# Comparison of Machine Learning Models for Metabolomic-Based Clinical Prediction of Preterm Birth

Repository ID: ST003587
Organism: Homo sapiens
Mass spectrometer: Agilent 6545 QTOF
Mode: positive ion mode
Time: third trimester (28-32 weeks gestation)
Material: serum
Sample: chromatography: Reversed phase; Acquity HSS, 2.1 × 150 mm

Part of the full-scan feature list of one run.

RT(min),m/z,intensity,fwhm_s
2.96,117.039,1.6e3,3
2.96,279.074,1.5e3,4
2.96,219.054,1.4e3,4
2.96,116.070,3.0e3,5
2.96,155.068,6.9e2,12
2.97,125.107,2.7e3,5
2.97,108.080,8.8e2,5
2.98,273.094,1.4e3,6
2.98,181.047,1.3e3,7
2.98,390.656,5.9e2,3
2.98,264.613,5.9e2,4
2.98,242.100,1.4e3,4
2.99,220.118,9.4e2,4
2.99,228.120,2.4e3,4
2.99,337.172,7.8e2,14
2.99,176.068,6.4e2,4
3.00,180.063,8.6e2,14
3.00,395.177,8.3e2,5
3.01,245.099,3.2e3,4
3.01,211.094,2.4e3,8
3.01,231.084,1.9e3,4
3.01,223.107,6.2e2,4
3.01,214.143,5.2e2,4
3.01,437.311,1.7e3,4
3.01,305.120,1.5e3,5
3.03,289.125,9.4e2,6
3.03,188.097,7.4e2,5
3.03,163.034,7.4e2,6
3.03,158.002,1.1e3,107
3.04,232.154,2.1e3,5
3.04,146.118,8.7e2,3
3.04,226.105,2.1e3,5
3.04,210.074,5.2e2,10
3.05,167.068,2.0e3,5
3.05,90.008,6.8e2,58
3.05,254.100,5.2e2,7
3.06,183.073,2.7e3,4
3.07,171.099,3.9e3,3
3.07,176.073,2.0e3,5
3.07,128.951,1.2e3,219
3.07,238.107,5.9e2,5
3.08,181.072,2.8e3,4
3.08,257.099,2.0e3,9
3.08,185.078,2.2e3,5
3.08,81.520,1.1e3,49
3.08,279.131,9.5e2,12
3.09,239.089,7.8e2,4
3.09,195.063,5.8e2,5
3.09,68.993,3.6e3,215
3.09,432.220,1.0e3,3
3.09,376.232,9.4e2,4
3.10,201.073,2.6e3,6
3.10,169.097,1.8e3,4
3.10,144.102,1.0e3,5
3.11,259.115,8.2e2,7
3.11,142.976,5.7e2,52
3.11,175.097,5.4e2,5
3.12,244.190,6.6e2,4
3.12,110.059,6.1e2,6
3.12,155.065,7.6e2,3
3.12,109.041,7.4e2,3
3.13,263.080,1.1e3,4
3.13,129.554,7.1e2,2
3.14,133.051,7.2e2,6
3.15,124.076,6.2e2,6
3.15,144.081,5.8e2,8
3.15,219.053,3.7e3,5
3.15,237.655,6.4e2,3
3.16,224.089,1.9e3,8
3.16,183.064,1.8e3,8
3.16,263.136,5.9e2,4
3.16,84.959,1.9e3,172
3.16,87.028,9.4e2,4
3.17,107.541,8.2e2,5
3.17,178.122,7.4e2,6
3.18,213.073,3.0e3,5
3.18,227.139,2.8e3,4
3.18,207.024,1.4e3,5
3.18,147.031,1.2e3,101
3.18,242.100,8.6e2,5
3.19,319.162,3.5e3,18
3.19,195.110,1.9e3,3
3.19,471.230,5.8e2,3
3.20,185.128,3.5e3,4
3.20,100.112,9.5e2,5
3.20,461.239,8.3e2,4
3.20,193.084,8.0e2,4
3.20,176.128,7.4e2,6
3.20,126.091,6.2e2,3
3.20,277.122,5.9e2,9
3.21,146.118,1.4e3,4
3.21,239.031,5.6e2,4
3.22,380.253,9.0e2,4
3.22,90.507,8.1e2,111
3.22,168.101,6.4e2,9
3.23,208.095,3.3e3,10
3.24,143.070,9.8e2,4
3.24,165.053,5.5e2,6
3.24,215.089,2.6e3,4
3.25,214.143,1.0e3,4
